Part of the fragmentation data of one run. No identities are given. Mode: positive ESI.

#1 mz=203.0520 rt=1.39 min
<peak_mz>82.999 59.057 82.015 69.992 102.095 61.026 59.078 101.012 61.043 121.047 84.006 82.042 83.036 82.063 189.239 126.003 52.919 127.934</peak_mz>
<abundance>100 78 56 55 47 42 40 33 28 22 21 20 19 19 17 16 16 16</abundance>

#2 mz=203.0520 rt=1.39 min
<peak_mz>82.999 55.056 65.040 83.022 99.040 78.043 65.059 58.073 55.957 59.007 125.924 186.924</peak_mz>
<abundance>100 41 36 28 27 23 22 19 17 14 14 13</abundance>

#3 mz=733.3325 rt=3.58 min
<peak_mz>733.323 434.987 464.918 320.231 599.174 376.181 59.056 208.220 474.288 473.926 116.077 359.362 731.821 344.971 484.715 161.942 566.186 710.135</peak_mz>
<abundance>100 37 27 24 24 23 23 22 22 21 21 21 21 21 21 21 21 21</abundance>

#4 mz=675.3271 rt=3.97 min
<peak_mz>59.060 262.970 451.318 322.983 469.093 263.029 665.002 526.918 545.752 405.940 501.397 69.090 606.545 629.330 582.241 274.082 662.581 393.225</peak_mz>
<abundance>100 50 16 15 14 14 12 12 12 11 11 11 11 11 11 10 10 10</abundance>

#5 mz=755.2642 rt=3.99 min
<peak_mz>59.061 134.108 602.849 468.957 58.067 473.190 753.688 62.962 586.831 602.899 738.980 217.851 531.917 433.410 562.481 219.792 737.325 143.032</peak_mz>
<abundance>100 20 18 13 13 12 12 12 12 12 11 11 10 10 10 9 9 9</abundance>

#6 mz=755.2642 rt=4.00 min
<peak_mz>59.059 60.059 134.111 439.196 128.945 444.829 752.198 134.140 509.874 442.144 136.095 60.078 417.484 624.532 406.484 709.779 698.263 285.214</peak_mz>
<abundance>100 79 73 41 40 30 26 25 24 24 21 20 18 18 17 17 16 15</abundance>

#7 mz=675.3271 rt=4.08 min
<peak_mz>465.307 673.232 672.277 156.130 474.482 612.245 660.519 224.788 156.178 122.105 414.314 341.962 158.935 111.035 664.840 235.049 597.383 415.706</peak_mz>
<abundance>100 92 85 65 55 52 48 44 41 41 40 40 39 39 38 37 37 37</abundance>

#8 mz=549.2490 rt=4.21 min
<peak_mz>546.312 248.138 546.208 59.061 414.137 312.138 247.133 547.222 283.144 413.132 547.320 341.137 354.313 171.084 427.177 428.157 446.166 312.177</peak_mz>
<abundance>100 77 76 75 61 55 53 42 42 34 32 32 31 29 28 27 27 26</abundance>

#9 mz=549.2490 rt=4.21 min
<peak_mz>247.129 59.059 414.136 340.137 195.091 59.074 547.212 339.145 487.214 285.179 247.172 547.337 229.129 528.205 367.129 243.094 399.136 425.151</peak_mz>
<abundance>100 85 65 62 58 52 51 34 32 32 31 29 28 27 27 27 27 24</abundance>

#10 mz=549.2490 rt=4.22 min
<peak_mz>59.062 247.138 340.154 322.125 312.150 219.129 244.112 249.144 269.120 504.278 414.128 358.148 396.130 309.116 231.135 367.130 294.099 225.095</peak_mz>
<abundance>100 83 70 59 55 52 50 46 41 41 41 41 40 40 39 37 35 33</abundance>

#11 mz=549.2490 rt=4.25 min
<peak_mz>225.090 531.243 513.224 257.116 547.230 513.264 421.171 546.218 495.205 546.314 247.136 59.060 368.122 223.063 229.117 283.153 421.206 530.281</peak_mz>
<abundance>100 98 84 77 71 51 49 48 48 48 47 42 41 41 37 37 36 33</abundance>

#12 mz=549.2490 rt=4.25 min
<peak_mz>225.089 247.130 197.095 421.184 365.179 403.153 435.192 257.122 439.189 531.251 335.154 249.082 241.071 243.106 89.058 225.156 237.100 322.137</peak_mz>
<abundance>100 48 26 21 16 15 14 14 14 13 13 13 13 13 11 11 11 11</abundance>

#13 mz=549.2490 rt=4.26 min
<peak_mz>225.093 247.129 229.126 311.135 289.113 266.097 198.106 249.114 175.107 180.084 226.102 201.091 414.141 421.195 183.084 211.152 341.158 353.190</peak_mz>
<abundance>100 50 39 22 21 21 20 20 18 18 15 14 14 14 13 13 13 13</abundance>

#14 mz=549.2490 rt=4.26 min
<peak_mz>225.089 197.091 169.097 223.118 59.062 363.135 333.144 154.075 389.147 252.068 167.081 119.080 228.063 345.125 183.078 165.063 231.946 332.166</peak_mz>
<abundance>100 100 53 40 30 27 27 27 26 26 25 24 24 23 22 21 20 20</abundance>

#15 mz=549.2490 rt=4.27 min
<peak_mz>153.070 154.080 142.076 167.082 156.089 172.083 129.064 306.130 55.053 325.122 267.112 181.064 329.113 334.139 292.116 152.056 159.080 178.082</peak_mz>
<abundance>100 67 65 52 51 50 46 44 33 33 30 30 29 28 27 27 27 27</abundance>

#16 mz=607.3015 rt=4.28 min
<peak_mz>605.286 59.067 607.299 269.712 566.164 249.127 605.486 486.174 605.154 534.109 605.092 587.200 566.227 571.243 467.914 604.275 70.041 262.935</peak_mz>
<abundance>100 55 45 38 33 32 30 26 25 24 24 22 22 22 21 20 19 18</abundance>

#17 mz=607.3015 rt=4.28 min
<peak_mz>59.062 111.089 577.135 573.212 586.221 573.264 89.053 103.073 527.171 605.304 260.837 237.731 237.218 508.914 563.077 319.193 470.511 222.205</peak_mz>
<abundance>100 15 11 7 6 5 5 5 5 4 4 4 4 4 4 4 4 4</abundance>

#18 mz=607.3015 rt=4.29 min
<peak_mz>59.063 473.132 381.087 533.160 265.147 142.127 197.097 605.414 261.994 604.259 605.248 199.119 441.268 598.484 309.150 604.468 62.032 443.378</peak_mz>
<abundance>100 25 19 18 14 12 11 11 10 10 9 8 8 8 7 7 7 7</abundance>

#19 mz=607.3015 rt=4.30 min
<peak_mz>59.062 81.071 207.065 85.037 55.050 85.063 81.094 568.182 55.083 527.388 578.013 142.869 152.153 334.097 222.923 105.085 469.876 445.788</peak_mz>
<abundance>100 37 15 15 15 11 11 11 10 10 10 9 9 9 9 9 8 8</abundance>

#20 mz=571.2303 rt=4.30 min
<peak_mz>571.231 569.203 569.261 568.199 569.335 551.245 533.250 431.153 515.227 59.062 325.136 495.213 484.195 297.099 569.427 292.100 516.212 516.266</peak_mz>
<abundance>100 32 31 30 30 28 20 19 17 17 12 11 11 11 11 11 10 10</abundance>

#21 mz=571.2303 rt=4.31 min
<peak_mz>571.233 431.165 297.101 569.226 431.663 226.089 259.124 258.125 59.061 257.119 513.228 568.248 569.299 519.227 213.092 515.227 423.176 334.163</peak_mz>
<abundance>100 64 49 27 27 27 22 21 19 18 18 16 15 13 13 13 12 12</abundance>

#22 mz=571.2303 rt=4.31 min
<peak_mz>297.112 257.121 571.231 225.096 367.135 513.209 213.097 226.100 438.162 199.113 349.156 314.075 269.082 438.225 59.061 422.151 276.094 243.102</peak_mz>
<abundance>100 59 47 40 36 34 33 32 31 30 29 29 28 27 27 26 25 24</abundance>

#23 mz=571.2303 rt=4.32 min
<peak_mz>297.111 226.094 171.106 225.091 281.042 213.115 197.088 571.225 257.143 335.159 183.077 224.077 227.091 153.050 244.126 339.220 337.181 394.177</peak_mz>
<abundance>100 41 30 28 28 24 22 16 15 15 15 14 14 14 13 13 12 12</abundance>

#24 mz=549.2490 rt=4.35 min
<peak_mz>225.089 257.119 241.084 453.215 197.095 435.197 421.182 403.160 375.175 269.118 499.207 393.180 247.137 215.116 213.089 481.193 227.074 169.096</peak_mz>
<abundance>100 25 24 22 18 18 18 16 15 14 14 13 13 11 8 8 8 8</abundance>

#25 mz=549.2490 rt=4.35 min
<peak_mz>225.090 197.093 169.097 171.081 213.088 198.108 166.089 223.084 393.179 257.115 347.175 335.144 255.110 226.094 378.141 195.082 223.124 131.093</peak_mz>
<abundance>100 42 25 17 13 12 11 11 11 11 10 9 9 9 9 8 8 8</abundance>

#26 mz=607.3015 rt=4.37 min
<peak_mz>59.062 605.280 587.195 217.881 568.268 568.211 226.183 605.384 422.941 65.914 604.456 604.239 499.277 359.101 604.512 375.991 121.106 368.932</peak_mz>
<abundance>100 33 26 21 18 17 15 15 13 13 12 12 11 10 8 8 8 8</abundance>

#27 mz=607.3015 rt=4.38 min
<peak_mz>59.064 604.247 561.213 357.141 605.457 577.130 605.279 587.275 605.385 408.210 408.266 227.092 604.608 394.874 488.551 523.116 432.908 553.078</peak_mz>
<abundance>100 35 29 21 19 19 19 17 17 14 14 13 12 11 11 10 10 10</abundance>

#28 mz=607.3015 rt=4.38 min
<peak_mz>59.062 604.414 605.442 59.089 605.499 99.085 587.817 313.099 325.180 275.327 256.117 545.140 378.884 217.948 335.743 184.138 334.798 197.786</peak_mz>
<abundance>100 24 23 17 14 13 11 11 9 9 8 7 7 7 7 7 7 7</abundance>

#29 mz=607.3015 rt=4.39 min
<peak_mz>59.062 455.153 77.940 605.259 411.184 605.516 534.200 245.028 343.369 505.916 417.087 431.117 512.427 473.138 207.096 210.055 58.007 413.475</peak_mz>
<abundance>100 32 17 15 12 10 10 10 9 9 9 9 8 8 8 8 8 8</abundance>

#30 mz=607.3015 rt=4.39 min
<peak_mz>59.063 67.058 115.053 219.118 523.169 449.401 284.118 284.199 169.096 259.323 561.181 327.874 278.161 360.864 523.247 399.689 207.885 70.104</peak_mz>
<abundance>100 16 11 10 9 9 8 7 6 6 6 6 6 6 6 6 5 5</abundance>

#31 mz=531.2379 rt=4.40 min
<peak_mz>165.108 210.081 421.174 529.275 97.077 303.134 403.163 529.364 249.144 225.087 265.147 95.093 275.151 418.292 271.132 447.107 257.117 59.065</peak_mz>
<abundance>100 96 58 57 52 51 51 49 48 46 39 36 32 31 26 26 25 25</abundance>

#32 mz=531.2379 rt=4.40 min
<peak_mz>225.087 257.119 274.151 109.063 231.135 348.144 59.069 435.205 333.122 513.231 363.212 456.165 210.062 241.010 449.496 531.236 237.085 221.155</peak_mz>
<abundance>100 97 48 37 33 27 24 24 23 22 22 20 20 20 20 18 18 16</abundance>

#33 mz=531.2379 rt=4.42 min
<peak_mz>225.095 131.088 57.031 187.065 59.068 57.047 111.086 111.104 225.234 377.141 197.091 186.881 349.146 167.100 60.066 166.071 57.069 431.218</peak_mz>
<abundance>100 78 58 46 36 32 31 26 25 24 24 24 22 21 20 20 19 18</abundance>

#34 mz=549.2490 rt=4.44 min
<peak_mz>513.221 225.089 547.361 59.061 546.256 435.181 547.259 257.110 499.217 531.233 223.077 513.508 371.232 511.273 183.087 393.178 407.206 498.214</peak_mz>
<abundance>100 89 77 68 66 63 53 49 43 42 37 36 34 34 32 32 32 31</abundance>

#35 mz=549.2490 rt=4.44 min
<peak_mz>225.095 59.058 111.088 547.257 435.195 421.201 223.082 195.069 156.946 257.110 335.141 209.086 199.068 243.101 297.107 414.147 117.063 267.115</peak_mz>
<abundance>100 36 30 27 26 24 23 22 21 20 18 18 16 15 14 13 13 12</abundance>

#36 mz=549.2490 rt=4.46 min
<peak_mz>225.088 169.103 84.085 154.077 229.120 211.101 143.082 157.061 348.144 197.097 170.109 155.084 395.145 57.036 187.110 59.057 111.087 335.146</peak_mz>
<abundance>100 74 67 44 38 35 35 34 34 33 31 30 29 29 28 27 27 27</abundance>

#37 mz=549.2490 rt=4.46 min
<peak_mz>153.067 154.079 219.075 247.111 182.881 178.074 181.063 144.083 278.098 165.072 59.059 307.150 255.121 294.156 197.087 169.117 178.111 245.134</peak_mz>
<abundance>100 90 60 49 48 47 45 39 36 33 32 32 29 28 25 24 23 22</abundance>

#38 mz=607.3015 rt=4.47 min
<peak_mz>59.061 605.258 428.204 604.210 526.230 165.124 605.334 605.669 352.153 565.872 559.359 162.871 411.099 500.384 352.185 285.268 571.222 605.443</peak_mz>
<abundance>100 50 27 23 20 17 15 14 13 13 12 10 10 10 9 9 9 9</abundance>

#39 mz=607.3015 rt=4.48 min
<peak_mz>59.061 156.141 605.247 604.187 577.144 263.105 398.193 577.200 421.185 284.132 467.963 605.316 541.977 169.160 185.885 495.736 518.979 165.967</peak_mz>
<abundance>100 41 34 26 25 23 19 16 15 14 14 13 12 12 11 11 11 11</abundance>

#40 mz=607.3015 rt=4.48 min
<peak_mz>59.059 573.922 150.969 157.191 576.015 185.190 498.956 272.734 375.924 114.943 222.758 497.718 560.373 243.254 592.516 584.443 188.066 344.948</peak_mz>
<abundance>100 17 15 14 12 12 12 12 12 11 11 11 11 11 10 10 10 10</abundance>

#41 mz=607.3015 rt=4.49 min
<peak_mz>59.063 571.508 248.915 158.115 332.241 264.779 160.137 508.746 500.114 553.970 592.650 555.439 365.663 332.317 505.168 240.088 158.168 162.066</peak_mz>
<abundance>100 37 19 18 16 15 14 14 13 13 13 12 12 12 12 12 11 11</abundance>

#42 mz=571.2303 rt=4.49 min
<peak_mz>569.251 371.228 158.965 265.151 519.289 568.393 569.353 551.248 479.042 177.110 548.689 243.970 569.419 130.125 125.113 405.697 478.145 551.311</peak_mz>
<abundance>100 56 31 24 23 22 21 21 18 17 15 15 15 14 14 14 13 12</abundance>

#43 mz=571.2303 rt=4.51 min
<peak_mz>59.065 297.103 412.260 295.086 128.116 97.070 568.305 496.282 412.298 306.142 307.108 60.055 355.171 537.250 94.072 329.976 293.081 569.195</peak_mz>
<abundance>100 70 63 54 31 29 28 28 26 25 24 23 22 19 17 16 16 15</abundance>

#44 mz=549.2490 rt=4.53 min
<peak_mz>59.058 547.205 181.127 529.280 529.358 134.109 128.950 547.340 529.406 485.226 504.601 537.687 397.143 511.227 252.020 152.982 67.035 518.339</peak_mz>
<abundance>100 60 49 45 43 41 35 29 24 23 22 21 21 17 17 16 16 16</abundance>

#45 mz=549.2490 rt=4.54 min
<peak_mz>59.063 158.992 225.083 158.966 164.936 159.021 429.171 101.057 547.307 98.076 76.998 101.084 546.810 221.082 522.513 225.127 159.063 273.007</peak_mz>
<abundance>100 32 28 23 16 16 14 12 12 11 11 10 9 8 8 8 8 8</abundance>

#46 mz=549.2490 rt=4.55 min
<peak_mz>59.059 225.088 226.100 319.147 435.173 254.931 221.274 437.215 259.022 319.198 383.209 125.010 335.159 272.979 259.112 124.981 168.123 226.059</peak_mz>
<abundance>100 78 60 52 28 28 25 25 24 24 22 22 21 20 19 18 16 16</abundance>

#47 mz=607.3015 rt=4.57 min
<peak_mz>59.068 604.225 76.997 367.082 87.041 462.279 142.121 416.455 391.179 305.975 345.065 366.332 238.093 297.109 92.905 604.285 355.405 507.104</peak_mz>
<abundance>100 74 56 55 25 23 18 18 16 16 16 15 15 15 15 15 15 14</abundance>

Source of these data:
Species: Sarcandra glabra
Instrument: 6520B Q-TOF LC/MS
Preparation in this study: Purified compound standards analysed by LC-MS/MS on an Agilent 6520B Q-TOF in positive ion mode.
Study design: Library of MS/MS spectra of lindenane sesquiterpenoid standards isolated from Sarcandra glabra. Each run is a single purified compound, so there is no comparative experimental design.
Material: lindenane sesquiterpenoid standard, formula C32H36O8
Run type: standard
Data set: Lindenane sesquiterpenoids from Sarcandra glabra
